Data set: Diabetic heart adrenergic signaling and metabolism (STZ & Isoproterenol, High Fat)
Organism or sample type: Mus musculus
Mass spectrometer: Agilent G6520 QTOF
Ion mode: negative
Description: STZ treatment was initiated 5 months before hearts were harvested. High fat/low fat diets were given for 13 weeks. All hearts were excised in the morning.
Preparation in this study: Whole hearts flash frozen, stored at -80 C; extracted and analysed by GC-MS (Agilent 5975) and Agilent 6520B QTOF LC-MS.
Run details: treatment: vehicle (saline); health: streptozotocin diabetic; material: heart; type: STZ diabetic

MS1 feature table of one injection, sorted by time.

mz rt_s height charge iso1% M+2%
1018.587 147 3.5e3 1 63 29
460.244 147 3.4e3 - - -
1051.623 147 2.9e3 1 41 -
596.369 147 2.7e3 - - -
124.996 147 2.5e3 - - -
952.543 147 2.4e3 1 50 -
930.560 147 2.2e3 1 60 -
423.239 147 2.1e3 - - -
608.359 147 2.0e3 - - -
942.563 147 1.7e3 1 44 -
356.092 147 1.7e3 - - -
954.559 147 1.4e3 - - -
636.335 147 1.2e3 - - -
451.266 147 1.2e3 - - -
472.311 147 9.7e2 - - -
1129.650 147 9.2e2 - - -
944.576 147 9.1e2 - - -
180.013 148 4.0e3 - - -
946.590 148 3.6e3 1 58 -
928.544 148 3.6e3 1 42 -
1025.604 148 3.5e3 1 59 51
1105.707 148 3.4e3 1 60 -
570.331 148 3.2e3 1 32 -
479.288 148 2.9e3 - - -
958.585 148 2.5e3 1 49 -
544.308 148 2.3e3 - - -
918.564 148 2.1e3 1 64 -
296.072 148 1.9e3 - - -
957.574 148 1.8e3 - - -
466.303 148 1.4e3 - - -
239.157 148 1.4e3 - - -
970.589 148 1.4e3 1 56 -
546.299 148 1.1e3 - - -
762.503 148 9.6e2 - - -
415.293 148 8.7e2 - - -
916.577 148 8.4e2 - - -
981.569 148 8.0e2 - - -
960.606 149 4.7e3 1 57 -
590.298 149 4.3e3 1 34 -
496.264 149 3.3e3 - - -
492.299 149 2.6e3 1 45 -
241.074 149 1.8e3 - - -
975.618 149 1.4e3 - - -
491.227 149 1.3e3 - - -
243.187 149 1.2e3 - - -
202.100 149 8.6e2 - - -
618.324 150 4.3e3 1 32 21
1081.664 150 3.8e3 1 57 51
431.205 150 2.4e3 - - -
129.020 150 9.0e2 - - -
616.281 151 2.0e3 - - -
467.182 151 1.7e3 - - -
215.157 151 1.7e3 - - -
493.197 151 1.5e3 - - -
572.325 151 1.4e3 - - -
473.247 151 9.7e2 - - -
521.227 152 1.7e3 - - -
581.943 153 1.2e3 - - -
821.597 154 8.5e2 - - -
187.126 155 1.7e3 - - -
132.995 155 1.6e3 - - -
391.270 155 1.1e3 - - -
117.030 155 8.7e2 - - -
258.065 156 2.3e3 - - -
870.564 156 8.0e2 - - -
850.476 158 2.0e3 - - -
154.941 158 1.7e3 - - -
812.497 158 1.0e3 1 53 -
208.066 159 8.2e2 - - -
519.099 160 1.0e3 - - -
176.038 160 9.2e2 - - -
849.479 161 1.8e3 - - -
258.911 161 8.6e2 - - -
112.046 162 3.4e3 - - -
411.097 162 1.2e3 - - -
265.033 162 9.8e2 - - -
255.079 163 1.5e3 - - -
851.479 163 8.1e2 - - -
848.476 164 3.4e3 - - -
191.066 164 1.7e3 - - -
538.281 164 1.6e3 1 45 -
159.096 164 1.2e3 - - -
244.057 166 2.8e3 - - -
248.964 166 1.1e3 - - -
283.097 166 1.1e3 - - -
116.957 166 9.8e2 - - -
514.280 167 2.5e3 1 36 -
327.102 167 1.4e3 - - -
269.046 167 1.3e3 - - -
301.012 167 1.2e3 - - -
324.038 167 1.2e3 - - -
289.056 167 1.2e3 - - -
322.983 167 9.5e2 - - -
141.011 168 1.2e3 - - -
401.091 168 1.2e3 - - -
288.063 168 1.0e3 - - -
245.062 168 9.4e2 - - -
168.055 169 2.6e3 - - -
578.535 169 2.1e3 - - -
110.021 169 2.1e3 - - -
864.469 169 1.0e3 - - -
172.951 170 2.5e3 - - -
120.033 170 1.1e3 - - -
407.147 170 8.9e2 - - -
657.560 170 8.1e2 - - -
888.504 170 8.0e2 - - -
640.179 171 2.3e3 1 25 77
494.311 171 1.5e3 - - -
269.049 171 1.0e3 - - -
601.213 171 8.6e2 - - -
135.043 172 2.3e3 - - -
658.151 172 8.9e2 - - -
200.048 173 1.4e3 - - -
1019.584 173 8.8e2 - - -
598.194 174 3.9e3 - - -
578.235 174 2.6e3 1 30 -
406.146 174 2.6e3 - - -
309.210 174 1.2e3 - - -
579.538 174 9.2e2 - - -
359.109 174 8.6e2 - - -
304.053 175 4.3e3 - - -
599.213 175 2.9e3 - - -
600.205 175 2.8e3 - - -
1087.492 175 1.4e3 1 78 52
1129.479 175 1.3e3 1 47 44
638.555 175 9.0e2 - - -
465.320 175 8.7e2 - - -
585.224 176 3.1e3 1 36 -
606.263 176 2.1e3 1 43 -
409.256 176 1.5e3 - - -
424.118 176 1.0e3 - - -
1091.578 176 9.5e2 - - -
329.238 177 2.2e3 1 32 -
395.244 178 2.2e3 - - -
1047.528 178 2.0e3 1 67 -
250.137 178 1.8e3 - - -
886.534 178 1.6e3 1 65 -
987.558 179 2.3e3 1 62 -
214.041 179 2.0e3 - - -
351.210 179 1.6e3 - - -
479.166 179 1.5e3 - - -
367.224 179 1.4e3 - - -
267.085 179 8.5e2 - - -
233.069 179 8.4e2 - - -
303.223 180 4.6e3 1 29 -
558.221 180 3.4e3 1 28 72
321.200 180 2.6e3 - - -
1027.548 180 2.4e3 1 53 23
298.175 180 1.8e3 - - -
504.292 180 1.7e3 - - -
140.010 180 1.6e3 - - -
985.542 180 1.4e3 1 62 -
559.221 180 1.3e3 - - -
300.187 180 1.1e3 - - -
529.292 180 9.4e2 - - -
1009.540 180 9.4e2 1 65 -
498.248 181 4.4e3 1 30 -
1005.568 181 3.3e3 1 55 -
1003.550 181 3.2e3 1 53 -
1001.536 181 3.1e3 1 59 -
241.064 181 2.3e3 - - -
177.158 181 2.1e3 - - -
961.543 181 2.1e3 1 63 -
1023.521 181 1.4e3 1 49 -
465.128 181 1.1e3 - - -
107.032 181 1.1e3 - - -
309.263 181 8.0e2 - - -
412.953 182 4.0e3 - - -
381.228 182 3.1e3 1 27 -
337.194 182 2.5e3 1 24 -
979.553 182 1.3e3 - - -
999.521 182 1.1e3 1 58 -
439.265 182 1.1e3 - - -
983.538 182 1.1e3 - - -
307.185 183 3.3e3 - - -
522.251 183 2.9e3 1 38 -
520.241 183 2.0e3 1 49 -
458.252 183 1.7e3 - - -
794.531 183 1.4e3 - - -
434.253 183 9.0e2 - - -
941.571 183 8.4e2 - - -
450.282 184 4.4e3 1 32 -
977.537 184 1.9e3 1 60 -
168.982 184 1.6e3 - - -
506.310 184 1.2e3 - - -
953.540 184 9.5e2 1 63 -
488.299 184 9.0e2 - - -
446.358 184 8.2e2 - - -
323.180 185 1.9e3 1 28 -
110.024 185 1.5e3 - - -
937.551 185 1.4e3 - - -
957.568 185 1.3e3 1 51 -
496.228 185 1.3e3 - - -
327.108 185 1.0e3 - - -
411.231 185 1.0e3 - - -
915.556 185 1.0e3 1 56 -
313.089 185 9.1e2 - - -
889.529 185 9.0e2 - - -
157.115 185 8.7e2 - - -
536.233 186 3.7e3 1 33 -
534.222 186 2.7e3 1 27 -
367.214 186 2.5e3 - - -
284.258 186 2.3e3 - - -
839.469 186 1.9e3 1 60 -
981.561 186 1.7e3 1 38 -
558.310 186 1.3e3 - - -
939.552 186 1.3e3 1 45 -
288.154 186 1.3e3 - - -
407.146 186 1.2e3 - - -
943.586 186 1.1e3 1 60 -
955.553 186 1.1e3 - - -
140.008 186 1.1e3 - - -
917.573 186 1.0e3 1 65 -
227.190 186 8.3e2 - - -
431.099 186 8.0e2 - - -
438.275 187 3.3e3 - - -
474.249 187 3.1e3 1 45 -
494.228 187 2.7e3 - - -
815.466 187 2.1e3 - - -
961.596 187 1.9e3 - - -
60.991 187 1.5e3 - - -
554.321 187 1.4e3 - - -
510.222 188 3.8e3 1 28 -
933.568 188 1.5e3 1 44 -
959.584 188 1.3e3 1 60 -
816.480 188 1.3e3 - - -
441.238 188 1.2e3 - - -
289.053 188 1.1e3 - - -
455.263 188 9.9e2 - - -
253.206 188 8.6e2 - - -
552.207 188 8.5e2 - - -
309.165 189 4.7e3 - - -
353.194 189 3.9e3 1 20 -
318.974 189 1.8e3 - - -
272.159 189 1.3e3 - - -
596.208 189 9.0e2 - - -
490.313 189 9.0e2 - - -
279.153 190 4.1e3 1 25 -
289.131 190 3.3e3 - - -
263.108 190 3.0e3 - - -
349.195 190 2.8e3 1 19 -
397.216 190 1.7e3 - - -
938.542 190 9.8e2 - - -
983.572 190 9.3e2 1 54 -
628.321 190 9.0e2 - - -
486.282 190 9.0e2 - - -
523.258 190 8.7e2 - - -
698.498 190 8.3e2 - - -
841.481 191 4.5e3 1 54 -
168.060 191 4.3e3 - - -
554.226 191 1.8e3 - - -
936.550 191 1.6e3 - - -
512.220 191 1.3e3 - - -
962.603 191 1.1e3 - - -
786.488 191 1.0e3 - - -
898.591 191 1.0e3 - - -
479.162 191 9.5e2 - - -
284.105 191 8.1e2 - - -
213.117 192 4.2e3 - - -
146.022 192 1.1e3 - - -
426.956 192 1.1e3 - - -
110.029 193 1.3e3 - - -
541.253 193 1.0e3 - - -
278.046 193 9.0e2 - - -
494.306 194 1.6e3 - - -
451.291 194 8.7e2 - - -
862.501 195 1.6e3 - - -
465.117 195 1.1e3 - - -
938.969 195 8.1e2 - - -
1186.116 195 8.0e2 - - -
268.974 196 2.5e3 - - -
248.964 196 9.5e2 - - -
214.119 196 8.6e2 - - -
937.979 196 8.2e2 - - -
303.212 197 1.1e3 - - -
318.992 197 8.1e2 - - -
445.354 198 1.9e3 - - -
383.134 198 1.4e3 - - -
233.066 198 1.0e3 - - -
588.413 198 9.4e2 1 59 -
337.084 199 1.7e3 - - -
806.481 199 8.6e2 - - -
869.514 200 1.6e3 - - -
558.308 200 9.8e2 - - -
604.290 200 9.6e2 - - -
205.045 200 8.3e2 - - -
602.428 201 2.8e3 - - -
446.325 201 2.1e3 - - -
844.508 201 1.5e3 - - -
208.064 201 9.7e2 - - -
750.512 201 8.8e2 - - -
851.478 201 8.1e2 - - -
446.322 202 2.2e3 - - -
912.518 202 1.7e3 - - -
269.044 202 1.6e3 - - -
336.170 202 9.9e2 - - -
246.145 202 9.3e2 - - -
309.137 203 2.9e3 - - -
843.493 203 2.0e3 - - -
418.287 203 1.9e3 - - -
870.536 203 1.1e3 - - -
369.111 204 3.3e3 1 15 23
590.428 204 2.0e3 1 44 -
184.011 204 1.4e3 - - -
746.491 204 1.1e3 - - -
603.432 204 1.1e3 - - -
821.593 204 8.5e2 - - -
110.031 205 1.9e3 - - -
762.491 205 1.8e3 1 53 -
474.346 205 1.3e3 - - -
913.522 205 1.2e3 - - -
494.307 205 9.2e2 - - -
460.329 205 8.1e2 - - -
404.273 205 8.0e2 - - -
271.090 206 1.1e3 - - -
554.303 206 9.5e2 - - -
850.480 207 1.5e3 - - -
265.131 207 1.0e3 - - -
307.149 207 1.0e3 - - -
280.042 207 9.2e2 - - -
125.021 207 9.0e2 - - -
289.050 208 1.2e3 - - -
399.242 209 3.2e3 1 32 27
914.520 209 1.3e3 - - -
410.222 209 1.2e3 - - -
682.571 209 1.2e3 - - -
764.498 209 9.2e2 - - -
574.434 210 4.3e3 1 42 -
838.512 210 2.8e3 - - -
492.330 210 1.6e3 - - -
323.156 210 1.6e3 - - -
812.488 210 1.5e3 - - -
256.052 210 8.7e2 - - -
616.463 211 2.0e3 1 46 -
275.160 211 1.7e3 - - -
283.022 211 1.7e3 - - -
600.217 211 1.2e3 1 48 -
913.540 211 1.1e3 - - -
376.241 211 9.8e2 - - -
836.523 211 9.7e2 - - -
845.513 211 8.3e2 - - -
409.296 212 4.7e3 1 30 -
95.010 213 2.3e3 - - -
616.469 213 2.0e3 - - -
278.046 213 1.4e3 - - -
862.532 214 2.0e3 - - -
839.512 214 1.6e3 - - -
743.460 214 1.2e3 1 55 -
795.502 215 3.1e3 1 58 24
410.135 215 2.4e3 - - -
272.044 215 8.0e2 - - -
85.026 216 3.6e3 - - -
218.027 216 2.4e3 - - -
260.063 216 2.1e3 - - -
151.055 216 2.1e3 - - -
411.310 216 8.3e2 - - -
657.556 216 8.1e2 - - -
243.060 217 2.2e3 - - -
381.268 217 1.7e3 - - -
351.243 217 1.4e3 - - -
898.575 217 1.0e3 - - -
125.019 217 9.6e2 - - -
383.283 218 2.8e3 1 33 -
801.483 218 1.8e3 1 82 -
384.209 218 1.5e3 - - -
212.081 218 1.3e3 - - -
863.530 218 1.2e3 - - -
219.035 218 1.1e3 - - -
359.107 218 9.4e2 - - -
385.295 219 1.8e3 - - -
816.512 219 1.6e3 - - -
435.278 219 1.6e3 - - -
114.026 220 3.7e3 - - -
344.256 220 1.5e3 - - -
351.237 220 1.4e3 - - -
415.219 220 8.4e2 - - -
188.040 220 8.2e2 - - -
393.242 220 8.1e2 - - -
309.143 221 1.2e3 - - -
360.212 221 1.0e3 - - -
170.072 221 9.6e2 - - -
132.086 222 1.4e3 - - -
180.056 222 1.4e3 - - -
733.376 223 1.9e3 1 73 -
271.096 223 1.0e3 - - -
479.163 223 1.0e3 - - -
618.459 224 3.6e3 - - -
435.272 224 1.5e3 - - -
345.266 224 9.6e2 - - -
413.229 224 8.1e2 - - -
341.237 225 3.5e3 1 31 -
746.494 225 1.0e3 - - -
433.255 225 9.1e2 - - -
193.115 226 2.1e3 - - -
163.142 226 1.2e3 - - -
361.298 226 1.2e3 - - -
495.239 226 1.0e3 - - -
409.224 227 4.7e3 1 30 53
149.127 227 1.5e3 - - -
283.021 227 1.3e3 - - -
